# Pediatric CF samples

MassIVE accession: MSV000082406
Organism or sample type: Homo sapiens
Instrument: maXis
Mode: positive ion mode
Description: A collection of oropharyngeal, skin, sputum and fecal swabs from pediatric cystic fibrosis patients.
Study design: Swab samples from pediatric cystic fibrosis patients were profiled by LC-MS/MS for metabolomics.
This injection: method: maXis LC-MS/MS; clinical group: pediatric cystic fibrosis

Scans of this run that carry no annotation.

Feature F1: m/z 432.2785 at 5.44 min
MAJOR, over 25%: [432.2780]
MINOR, up to 25%: [355.2638, 377.2331, 356.2649, 378.2309, 396.2456, 395.2422, 255.2076, 414.2559, 199.1478, 227.1266, 224.1226, 413.2464, 429.2527, 397.2538, 159.1096, 415.2014, 357.2679, 147.1149, 379.2340, 239.1793, 380.2319, 296.2473, 157.0811, 209.0668, 213.1602, 107.1218, 215.1578]

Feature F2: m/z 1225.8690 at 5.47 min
MAJOR, over 25%: [817.5823, 818.5814, 373.2731]
MINOR, up to 25%: [819.5887, 355.2636, 799.5782, 374.2701, 356.2630, 391.2855, 337.0966, 817.7098, 819.4261, 800.5970, 897.5651, 1085.5040, 799.5117, 817.3424, 431.2722, 778.3416, 296.2217, 781.5546, 284.1758, 821.5865, 962.3970, 564.2936, 570.3880, 816.4984, 839.5943]

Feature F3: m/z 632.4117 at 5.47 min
MAJOR, over 25%: [355.2608, 373.2694]
MINOR, up to 25%: [356.2661, 465.2525, 357.2657, 374.2773, 437.2708, 623.4039, 428.2657, 431.2622, 623.9152, 614.3981, 337.1039, 483.2664, 419.2498, 392.2096, 287.1681, 521.6938, 392.2813, 107.9644, 321.1940, 223.1261, 391.2774, 89.0539, 614.9045, 121.0941, 322.1617, 134.0840]

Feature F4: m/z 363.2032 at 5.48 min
MAJOR, over 25%: [237.0978]
MINOR, up to 25%: [219.0859, 201.0769, 238.1006, 105.0286, 183.0662, 255.1073, 106.0308, 239.0997, 164.0736]

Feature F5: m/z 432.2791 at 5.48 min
MAJOR, over 25%: [432.2774]
MINOR, up to 25%: [355.2607, 365.1326, 245.1347, 155.1022, 377.2271, 398.2525, 395.2664, 229.1386, 399.2348, 125.0929, 249.1051, 233.0755, 255.2072, 165.0486, 291.0845, 261.1405, 246.1521, 245.0744, 317.1271, 305.2159, 357.2679, 146.1023, 324.1508, 144.0414, 278.1303, 93.0624, 121.0465]

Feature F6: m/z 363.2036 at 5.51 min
MAJOR, over 25%: [237.0977, 219.0868]
MINOR, up to 25%: [255.1091, 105.0289, 106.0313, 201.0771, 183.0654, 238.1022, 163.0718]

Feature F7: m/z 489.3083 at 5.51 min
MAJOR, over 25%: [237.0966]
MINOR, up to 25%: [219.0882, 238.1020, 363.2032, 431.2742, 255.1096, 201.0762, 233.0747, 105.0275, 243.2267, 149.0923, 146.1092, 150.0618, 109.0943, 281.1713, 221.0690, 261.1010, 427.3077, 331.2108, 487.2932, 307.1298, 319.2075, 128.0567, 260.1074, 139.0732, 207.1371, 454.2536, 245.1550]

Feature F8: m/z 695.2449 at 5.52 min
MAJOR, over 25%: [365.1335, 353.0967]
MINOR, up to 25%: [354.1021, 366.1377, 337.1017, 367.1368, 355.0960, 261.1013, 382.1216, 131.0814, 385.1912, 351.2513, 355.2503, 211.1279, 353.0292, 267.1894, 338.1061, 520.2241, 693.4132, 355.2802]

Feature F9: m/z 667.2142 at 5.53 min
MAJOR, over 25%: [353.0981, 337.1024]
MINOR, up to 25%: [354.1030, 338.1039, 609.2490, 227.1400, 549.2294, 355.1041, 489.2112, 169.1014]

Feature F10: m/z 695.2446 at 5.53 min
MAJOR, over 25%: [353.0977, 365.1341, 337.0979, 381.1271]
MINOR, up to 25%: [366.1348, 354.0991, 367.1393, 517.3330, 367.1151, 503.2993, 540.2587, 382.1274, 677.3286, 101.0674, 293.1739, 566.8478, 383.1689, 135.0735, 355.2679, 207.1035, 299.1076, 415.2307, 157.0861, 248.1723, 549.2632, 458.2004, 105.0644, 334.1397]

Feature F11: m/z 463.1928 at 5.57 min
MAJOR, over 25%: [463.1902, 347.1082]
MINOR, up to 25%: [149.0574, 381.3169, 348.1127, 371.9183, 248.0859, 215.0245, 243.0736, 237.1017, 427.2981, 349.1217, 247.0614, 233.0755, 298.0005, 387.1508, 255.1521, 181.0970, 164.8381, 385.2143, 239.1142, 407.2663, 200.9003, 213.2139, 370.9872, 271.1646, 295.0349, 97.0568]

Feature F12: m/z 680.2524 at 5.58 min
MAJOR, over 25%: [365.1335, 337.1021]
MINOR, up to 25%: [353.0980, 366.1379, 338.1056, 335.2187, 367.1395, 367.1140, 354.0958, 339.1077]

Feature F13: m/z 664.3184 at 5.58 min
MAJOR, over 25%: [353.0982, 337.1023]
MINOR, up to 25%: [335.2154, 227.1402, 338.1012, 354.0984, 365.1378, 321.1991, 165.0516, 228.1430, 149.0568, 336.2254, 169.0981, 209.1313, 287.1599, 407.2023, 331.1203, 349.2000, 105.0296, 609.2626, 337.2028]

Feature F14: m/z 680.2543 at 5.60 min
MAJOR, over 25%: [365.1343, 353.0972, 337.1019]
MINOR, up to 25%: [366.1371, 338.1060, 354.1045, 335.2197, 367.1347]

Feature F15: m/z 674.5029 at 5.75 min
MAJOR, over 25%: [365.1335, 163.0716, 337.1028, 149.0569]
MINOR, up to 25%: [343.1494, 171.1315, 89.0514, 366.1355, 131.0671, 177.1104, 117.0916, 639.4608, 175.1328, 125.1255, 333.1999, 153.0829, 147.1122, 606.3661, 331.1841, 261.1636, 351.1969, 275.1933, 177.0518, 389.2439, 225.1127, 481.2750, 151.1447, 243.1176]

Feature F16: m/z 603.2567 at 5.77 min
MAJOR, over 25%: [365.1339, 261.1078]
MINOR, up to 25%: [366.1379, 337.1018, 393.2102, 367.1354, 338.1075, 540.2413, 194.1171, 389.0833, 289.1465, 395.0470, 243.0943, 460.7300, 429.1714, 173.1360, 172.9389, 505.1334, 323.9987, 417.2614, 241.1100, 283.0349, 587.3789, 196.1797, 288.2406, 149.0527, 355.2262, 377.0591]

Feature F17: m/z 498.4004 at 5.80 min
MAJOR, over 25%: [261.1048, 233.0746, 165.0919, 189.0927, 277.0656, 381.0890]
MINOR, up to 25%: [231.1070, 251.1586, 253.1360, 211.0886, 253.1894, 137.9785, 111.1121, 249.1410, 195.1177, 105.0415, 229.0122, 178.1170, 305.0848, 236.0600, 207.1190, 229.1491, 149.0593, 244.9366, 238.0624, 135.1224, 271.1426, 272.1342]

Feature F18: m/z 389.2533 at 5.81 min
MAJOR, over 25%: [321.1561, 265.1326, 223.0449, 189.0936, 112.0227, 303.1458, 266.1613, 155.1398, 149.0084, 247.1308, 266.1254]
MINOR, up to 25%: [95.0780, 165.1597, 167.0254, 387.2796, 387.2047, 319.1868, 109.0954, 339.1702, 359.6865, 331.1661, 153.0301, 229.1849, 105.0312, 103.0194, 241.0495, 230.1153, 386.2979]

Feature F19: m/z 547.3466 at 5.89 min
MAJOR, over 25%: [337.1014]
MINOR, up to 25%: [338.1048, 233.0731, 387.2336, 545.3619, 234.0743, 261.1051, 339.1088]

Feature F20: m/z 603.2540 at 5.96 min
MAJOR, over 25%: [365.1354, 366.1347, 261.1032]
MINOR, up to 25%: [337.1086, 401.2107, 163.0715, 227.1227, 367.1426, 365.1891, 415.2226, 377.0959, 369.9021, 213.1072, 393.2303, 189.1069, 133.0834, 369.0505, 171.0979, 339.0851, 321.1746, 389.0877, 243.0999, 475.3261, 571.3595, 153.0875, 584.2138, 277.0837, 143.0810]

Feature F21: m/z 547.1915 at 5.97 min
MAJOR, over 25%: [337.1017]
MINOR, up to 25%: [338.1037, 233.0758, 339.1068, 545.3521, 155.1053, 261.1116]

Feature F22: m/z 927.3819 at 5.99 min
MAJOR, over 25%: [927.3829]
MINOR, up to 25%: [923.0210, 867.3575, 123.0765, 868.3384, 924.0325, 131.0805, 527.3279, 365.2006, 373.1553, 674.8931, 867.2578, 201.1205, 177.1084, 342.1430, 924.4465, 159.1177, 515.3124, 251.1603, 365.1319, 525.8032, 580.2598, 719.0936, 856.5748, 235.1294, 613.2889, 588.9986, 896.0197]

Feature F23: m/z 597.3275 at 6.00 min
MAJOR, over 25%: [597.3218, 409.2186]
MINOR, up to 25%: [337.1041, 595.3477, 227.1290, 285.1184, 437.2134, 410.2345, 211.0902, 338.1024, 389.1627, 381.1743, 281.1260, 283.1467, 189.1114, 365.1302, 387.2387, 265.1562, 281.1678, 301.2030, 371.1920, 241.1913, 369.0980, 122.0238, 581.3665, 388.2360, 363.2204, 147.1123]

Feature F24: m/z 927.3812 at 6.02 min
MAJOR, over 25%: [927.3802]
MINOR, up to 25%: [867.3652, 923.0094, 868.3520, 426.2398, 425.2359, 924.0292, 337.1048, 515.7819, 807.3682, 367.1813, 453.1596, 243.1416, 334.6954, 603.2804, 438.3011, 306.2074, 808.3604, 925.3707, 393.2021, 457.3044, 613.2913, 635.3729, 825.3729, 924.4191, 602.2680, 503.2728, 777.2209]

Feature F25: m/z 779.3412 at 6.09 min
MAJOR, over 25%: [437.1921, 438.2000]
MINOR, up to 25%: [365.1303, 337.0999, 439.2035, 166.0883, 434.2676, 279.1782, 338.1227, 232.1187, 144.1059, 415.2076, 663.3234, 356.2785, 305.1663, 295.1435, 514.3285, 664.3630, 119.0775, 283.0160, 417.2526, 375.2435, 554.7839, 562.3143, 143.0685, 259.0841, 125.0570, 602.3375]

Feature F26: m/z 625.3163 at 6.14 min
MAJOR, over 25%: [625.3115, 337.1042, 437.2015]
MINOR, up to 25%: [455.2094, 279.2315, 227.1218, 311.1230, 415.2199, 193.0791, 456.2101, 233.0774, 277.1136, 373.2771, 438.2177, 211.0920, 531.3568, 172.0987, 341.2030, 249.1102, 623.3573, 338.1030, 381.1705, 382.1316, 423.2299, 142.9379, 399.1913, 228.1290, 316.2996]

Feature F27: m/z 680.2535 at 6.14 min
MAJOR, over 25%: [365.1332, 337.1023]
MINOR, up to 25%: [366.1364, 338.1074, 367.1386, 415.2786, 335.2147]

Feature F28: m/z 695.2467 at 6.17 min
MAJOR, over 25%: [381.1291, 382.1330]
MINOR, up to 25%: [337.0999, 357.2741, 383.1348, 335.2169, 449.2528, 355.2819, 337.2275, 365.1259, 338.1103, 383.2208, 379.2218, 381.0611]

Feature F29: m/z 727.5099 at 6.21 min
MAJOR, over 25%: [335.2169, 336.2191]
MINOR, up to 25%: [381.1278, 353.2188, 365.1329, 382.1356, 337.2358, 383.1352, 279.2272, 337.0988, 297.2359, 366.1373, 133.0821, 179.0737, 123.0774, 417.2568, 385.1765, 412.2460, 313.1355, 151.0838, 339.2558, 357.2826, 355.2278, 155.0895, 260.1314, 403.2132, 419.2355, 491.1250]

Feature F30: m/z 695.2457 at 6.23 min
MAJOR, over 25%: [381.1284]
MINOR, up to 25%: [382.1316, 337.1041, 335.2153, 338.1066, 365.1302, 383.1381, 355.1740, 336.2179, 381.2597, 383.2363]

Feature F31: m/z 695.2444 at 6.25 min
MAJOR, over 25%: [381.1281, 337.1016]
MINOR, up to 25%: [382.1342, 335.2155, 338.1071, 365.1352, 133.0850, 383.1321, 381.1995, 378.2211, 262.1226, 381.0737, 353.2097, 177.0855, 339.1984, 337.2215]

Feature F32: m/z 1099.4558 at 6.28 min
MAJOR, over 25%: [1099.4612]
MINOR, up to 25%: [1039.4436, 597.3091, 1040.4363, 598.3015, 658.3380, 512.3166, 918.5350, 143.0866, 381.1253, 223.1398, 143.0629, 824.7425, 619.3423, 657.3177, 237.1464, 453.2388, 704.3953, 435.2532, 780.3520, 213.1090, 1096.4812, 859.3699, 900.3880, 857.4938, 1040.2622, 261.0991, 892.3001]

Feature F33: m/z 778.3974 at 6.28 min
MAJOR, over 25%: [532.3026, 313.2707]
MINOR, up to 25%: [533.3049, 580.3216, 152.0678, 562.3092, 514.2919, 454.2901, 188.0910, 742.3844, 778.3926, 350.1477, 122.0559, 220.0322, 314.2754, 381.1253, 453.2485, 245.1361, 368.1520, 743.3851, 581.3131, 656.4069, 419.2405, 762.3996, 534.3243, 598.3268, 365.1325, 538.1647]

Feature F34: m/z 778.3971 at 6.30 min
MAJOR, over 25%: [532.2985, 313.2718]
MINOR, up to 25%: [533.3110, 562.3107, 580.3276, 514.2857, 337.1031, 742.3942, 314.2705, 227.1227, 140.0674, 454.2956, 177.1069, 466.1935, 350.1468, 468.2413, 515.2811, 294.0690, 368.1504, 461.2213, 760.3685, 563.2966, 581.3304, 313.3896, 288.1758, 181.1173, 152.0687, 220.0290]

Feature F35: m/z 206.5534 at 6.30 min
MAJOR, over 25%: [105.0282, 178.9955, 197.0104]
MINOR, up to 25%: [160.9837, 77.0291, 199.0414, 202.0339, 177.0016, 201.0771, 205.0519, 184.0012, 165.9940, 106.0625, 147.9754, 145.0634, 153.0621, 198.0235, 106.0340, 105.0074, 147.1172, 158.9966, 165.0143, 152.0938, 182.9893, 197.1132, 179.9756, 105.1413, 163.1130]

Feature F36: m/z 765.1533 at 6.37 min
MAJOR, over 25%: [469.0457, 451.0339]
MINOR, up to 25%: [470.0501, 452.0376, 471.0514, 149.0563, 371.0791, 337.1099]

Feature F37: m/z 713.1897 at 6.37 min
MAJOR, over 25%: [399.0730, 417.0834]
MINOR, up to 25%: [400.0788, 418.0875, 337.1041, 411.0562, 389.0887, 371.0757, 419.0922, 149.0552, 372.0810, 469.0489, 399.1863, 402.0599, 285.0683, 401.1900, 390.0926, 400.1371, 420.0583, 267.0526]

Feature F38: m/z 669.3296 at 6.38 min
MAJOR, over 25%: [353.0767, 373.2249, 391.2340]
MINOR, up to 25%: [354.0791, 374.2257, 355.2123, 669.3234, 355.2789, 149.0560, 355.0771, 352.1222, 338.1029, 371.2096, 337.1044, 334.0938, 337.2029, 392.2332, 356.2234, 273.0845, 369.2003, 389.2188, 357.2421, 667.4439, 356.1064, 360.2497, 145.1061, 359.0908, 357.2156]

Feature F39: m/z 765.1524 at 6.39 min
MAJOR, over 25%: [469.0472, 451.0367]
MINOR, up to 25%: [470.0491, 337.1035, 471.0429, 452.0394, 149.0558, 389.0844, 338.1079, 453.0477, 516.3086, 221.1416]

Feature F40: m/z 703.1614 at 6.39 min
MAJOR, over 25%: [407.0558, 409.0531, 389.0438]
MINOR, up to 25%: [408.0591, 149.0566, 391.0491, 390.0417, 410.0574, 337.1085, 393.2584, 267.0537, 371.0848, 353.2669, 425.0736, 249.0430, 386.0960, 385.0960]

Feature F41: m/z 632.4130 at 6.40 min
MAJOR, over 25%: [149.0568, 318.2971, 337.1035, 300.2873]
MINOR, up to 25%: [319.3033, 282.2784, 321.1289, 150.0604, 319.2207, 322.1268, 320.3020, 301.2946, 320.1271, 283.2769, 338.1010, 227.1205, 369.2281, 319.1855, 317.2111, 105.0301, 464.6914, 315.1150, 464.1890, 318.2096, 125.0918, 334.1088, 357.1028, 175.1432]

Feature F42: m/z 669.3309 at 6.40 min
MAJOR, over 25%: [353.0751, 373.2251]
MINOR, up to 25%: [354.0784, 337.1037, 391.2332, 355.2135, 339.1090, 338.1071, 149.0570, 669.3367, 355.0715, 666.4547, 351.1202, 372.2145, 371.2050, 163.0712, 353.1266, 294.1435, 356.2094, 374.2293, 334.0985, 665.4440, 353.1954, 355.2767, 407.0589, 667.4404, 146.0901, 351.2390]

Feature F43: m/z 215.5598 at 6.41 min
MAJOR, over 25%: [105.0288, 197.0091, 160.9878]
MINOR, up to 25%: [178.9988, 202.0119, 183.9976, 77.0351, 105.0572, 196.9619, 165.9835, 121.0966, 106.0307, 148.1100, 113.0570, 78.9811, 169.0818, 174.0861, 106.8889]

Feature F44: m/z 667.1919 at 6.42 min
MAJOR, over 25%: [337.1032]
MINOR, up to 25%: [338.1058, 353.0758, 665.4495, 351.0816, 149.0574, 373.2224, 354.0822, 339.1139, 391.2359, 371.2064, 351.1153]

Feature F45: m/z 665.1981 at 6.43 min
MAJOR, over 25%: [337.1019]
MINOR, up to 25%: [338.1052, 353.0774, 354.0798, 149.0561, 351.1185, 339.1084, 351.0813, 334.0973, 351.2097]

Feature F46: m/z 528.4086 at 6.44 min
MAJOR, over 25%: [149.0569, 337.1054, 371.0813, 215.0200, 525.2126, 389.0841, 133.0816]
MINOR, up to 25%: [177.1096, 493.1142, 526.2158, 229.1117, 150.0613, 197.0079, 372.0781, 265.1312, 305.0980, 355.1066, 373.2159, 445.2057, 475.1065, 301.0909, 525.1723, 299.0959, 216.0228, 245.0687, 427.1959, 105.0264, 263.0825]

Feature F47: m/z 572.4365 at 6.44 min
MAJOR, over 25%: [337.1021, 261.1053]
MINOR, up to 25%: [313.2715, 338.1052, 149.0544, 133.0840, 155.0047, 262.1072, 105.0275, 365.1326, 265.1320, 275.1973, 213.1010, 95.0830, 225.1554, 335.1192, 213.7763, 295.0515, 228.1263, 346.1649, 223.0561, 473.1917, 135.1117, 259.0953, 178.1130, 474.2007, 371.0804, 149.1321]

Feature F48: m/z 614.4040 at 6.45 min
MAJOR, over 25%: [282.2762]
MINOR, up to 25%: [283.2799, 252.2638, 313.2700, 133.0816, 300.2850, 337.1017, 123.1127, 264.2709, 177.1103]

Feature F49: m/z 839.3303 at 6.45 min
MAJOR, over 25%: [525.2142, 543.2235, 526.2167]
MINOR, up to 25%: [544.2258, 527.2177, 337.1010, 683.2728, 265.2483, 525.4583]

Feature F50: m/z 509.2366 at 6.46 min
MAJOR, over 25%: [149.0557, 355.1044, 509.2367]
MINOR, up to 25%: [225.0597, 199.0389, 379.1920, 105.0284, 356.1021, 380.1985, 357.1027, 357.2487, 335.1686, 329.0800, 358.2433, 337.1044, 121.0997, 475.0971, 269.0938, 199.1648, 334.0925, 270.0819, 353.1809, 226.0652, 355.1817, 337.2732, 381.2037, 181.0286, 493.1138]

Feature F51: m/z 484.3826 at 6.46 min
MAJOR, over 25%: [149.0557, 105.0293, 459.1270]
MINOR, up to 25%: [355.0998, 326.1043, 460.1315, 329.0847, 150.0593, 225.0583, 304.0716, 327.1042, 356.1041, 106.0337, 331.0832, 330.0832, 461.1296, 303.0656, 207.0464, 285.0606, 357.0979, 357.2487, 358.2493, 226.0682, 269.0820, 177.1083, 311.0744]
